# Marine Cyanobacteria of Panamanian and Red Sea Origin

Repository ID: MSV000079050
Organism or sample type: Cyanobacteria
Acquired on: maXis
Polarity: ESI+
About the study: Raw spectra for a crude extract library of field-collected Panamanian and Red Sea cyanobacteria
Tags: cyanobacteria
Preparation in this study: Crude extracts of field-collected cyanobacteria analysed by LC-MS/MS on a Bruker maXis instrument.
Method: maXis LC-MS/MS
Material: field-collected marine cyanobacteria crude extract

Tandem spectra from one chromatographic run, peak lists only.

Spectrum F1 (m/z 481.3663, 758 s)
mz = [179.108, 478.252, 479.261, 481.366]
int = [6, 8, 5, 100]

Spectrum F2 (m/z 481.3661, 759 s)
mz = [209.200, 222.118, 256.258, 263.198, 299.230, 313.180, 314.176, 479.248, 479.452, 481.369]
int = [3, 3, 3, 7, 5, 3, 3, 4, 4, 100]

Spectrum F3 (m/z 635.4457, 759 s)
mz = [193.074, 449.252, 521.305, 522.313, 523.326, 525.322, 632.453, 633.145, 633.433, 635.453]
int = [4, 5, 10, 9, 15, 5, 5, 4, 43, 100]

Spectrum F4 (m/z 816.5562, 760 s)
mz = [249.112, 277.108, 281.104, 323.112, 333.173, 334.161, 704.429, 756.534, 814.536, 816.560]
int = [11, 12, 11, 16, 14, 11, 19, 20, 15, 100]

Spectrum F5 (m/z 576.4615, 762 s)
mz = [104.999, 273.187, 274.194, 345.206, 513.403, 531.408, 532.409, 533.415, 534.416, 573.426]
int = [12, 13, 7, 8, 5, 100, 32, 13, 5, 4]

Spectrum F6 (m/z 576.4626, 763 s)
mz = [105.000, 177.024, 273.188, 274.200, 291.198, 345.203, 531.408, 532.409, 533.407, 573.402]
int = [13, 5, 8, 5, 9, 13, 100, 56, 12, 6]

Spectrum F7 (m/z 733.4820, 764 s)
mz = [207.096, 239.091, 261.071, 279.086, 297.097, 561.344, 673.461, 674.466, 730.529, 733.486]
int = [14, 11, 11, 44, 14, 25, 35, 18, 22, 100]

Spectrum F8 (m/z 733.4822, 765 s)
mz = [233.081, 239.093, 279.085, 297.098, 561.337, 673.462, 674.464, 730.521, 731.524, 733.487]
int = [12, 11, 57, 14, 14, 24, 12, 17, 9, 100]

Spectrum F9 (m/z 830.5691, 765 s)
mz = [328.173, 334.165, 374.158, 375.166, 768.540, 769.548, 770.549, 771.555, 828.558, 830.569]
int = [8, 19, 9, 8, 14, 8, 13, 16, 96, 100]

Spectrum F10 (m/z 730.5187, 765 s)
mz = [205.085, 233.080, 235.096, 251.090, 279.087, 297.094, 561.333, 673.463, 728.500, 730.523]
int = [32, 32, 18, 23, 100, 30, 29, 41, 34, 82]

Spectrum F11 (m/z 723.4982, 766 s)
mz = [139.111, 285.237, 469.276, 470.281, 495.291, 496.295, 616.391, 721.465, 721.510, 723.501]
int = [3, 4, 12, 5, 27, 9, 3, 6, 4, 100]

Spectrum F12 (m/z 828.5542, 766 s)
mz = [288.161, 295.122, 334.166, 374.159, 656.420, 718.454, 768.537, 770.550, 771.551, 828.559]
int = [9, 10, 11, 12, 10, 14, 16, 14, 9, 100]

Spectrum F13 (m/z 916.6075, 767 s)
mz = [314.173, 360.182, 378.189, 579.264, 854.579, 856.591, 857.591, 913.619, 914.597, 916.610]
int = [16, 12, 15, 16, 13, 20, 12, 15, 52, 100]

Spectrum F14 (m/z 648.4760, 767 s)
mz = [149.058, 188.105, 190.120, 211.059, 286.144, 304.152, 423.195, 535.323, 645.477, 646.501]
int = [52, 53, 86, 76, 100, 80, 40, 76, 58, 44]

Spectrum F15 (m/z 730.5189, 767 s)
mz = [205.086, 233.084, 251.092, 279.087, 294.135, 297.095, 673.462, 727.515, 728.506, 730.521]
int = [22, 42, 29, 100, 20, 36, 42, 18, 32, 65]

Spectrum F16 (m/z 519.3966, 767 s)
mz = [196.205, 237.144, 516.372, 516.428, 516.839, 517.371, 519.403]
int = [6, 10, 12, 6, 8, 23, 100]

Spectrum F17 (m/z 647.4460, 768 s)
mz = [193.047, 211.058, 229.073, 286.147, 423.196, 475.307, 535.325, 536.329, 645.500, 647.448]
int = [5, 10, 7, 5, 5, 5, 19, 10, 5, 100]

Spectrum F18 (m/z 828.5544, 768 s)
mz = [295.117, 300.161, 334.163, 374.161, 389.193, 716.438, 768.531, 769.541, 770.557, 828.558]
int = [14, 7, 14, 19, 7, 6, 17, 7, 9, 100]

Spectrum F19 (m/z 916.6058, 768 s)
mz = [321.134, 322.137, 360.178, 376.173, 378.190, 580.261, 854.578, 912.639, 914.590, 916.609]
int = [19, 12, 30, 10, 10, 11, 11, 11, 43, 100]

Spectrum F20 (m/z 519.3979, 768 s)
mz = [121.103, 217.152, 237.152, 238.148, 262.256, 270.314, 279.226, 505.464, 517.368, 519.399]
int = [15, 18, 14, 20, 14, 27, 18, 21, 25, 100]

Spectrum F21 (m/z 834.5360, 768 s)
mz = [249.110, 277.107, 295.117, 352.178, 771.559, 773.577, 830.572, 831.584, 832.586, 834.544]
int = [22, 34, 63, 16, 22, 18, 80, 100, 35, 68]

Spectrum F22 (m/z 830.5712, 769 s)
mz = [277.106, 288.156, 295.119, 334.165, 352.175, 768.539, 770.551, 771.558, 828.559, 830.574]
int = [11, 14, 30, 18, 10, 13, 29, 12, 73, 100]

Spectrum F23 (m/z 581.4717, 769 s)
mz = [560.487, 578.413, 579.441, 579.496, 581.475]
int = [5, 8, 7, 9, 100]

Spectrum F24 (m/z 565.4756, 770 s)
mz = [135.117, 149.129, 282.280, 287.139, 311.258, 312.261, 547.470, 563.311, 563.403, 565.480]
int = [16, 13, 9, 9, 100, 35, 35, 9, 9, 33]

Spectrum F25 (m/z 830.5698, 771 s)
mz = [288.157, 295.117, 316.154, 334.166, 598.408, 769.543, 770.556, 771.553, 828.555, 830.572]
int = [7, 11, 9, 17, 9, 9, 19, 11, 39, 100]

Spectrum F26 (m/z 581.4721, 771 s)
mz = [175.147, 259.143, 267.170, 289.198, 326.227, 329.130, 566.295, 579.416, 581.474]
int = [6, 10, 6, 7, 5, 6, 6, 7, 100]

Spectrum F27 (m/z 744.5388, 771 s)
mz = [205.086, 251.093, 252.096, 311.258, 495.293, 547.471, 548.476, 688.481, 742.520, 744.536]
int = [16, 45, 18, 99, 100, 29, 16, 19, 66, 95]

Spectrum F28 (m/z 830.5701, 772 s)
mz = [288.163, 306.170, 334.167, 598.407, 658.430, 718.454, 770.550, 771.568, 828.560, 830.575]
int = [5, 6, 11, 6, 8, 6, 8, 8, 28, 100]

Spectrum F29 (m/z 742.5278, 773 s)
mz = [205.085, 223.099, 251.091, 269.103, 311.258, 312.257, 381.227, 553.373, 575.354, 742.523]
int = [36, 18, 100, 25, 82, 19, 17, 18, 21, 90]

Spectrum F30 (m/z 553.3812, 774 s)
mz = [251.089, 262.251, 264.270, 298.341, 516.474, 534.492, 536.497, 550.295, 550.626, 551.631]
int = [10, 11, 13, 9, 9, 25, 9, 10, 100, 83]
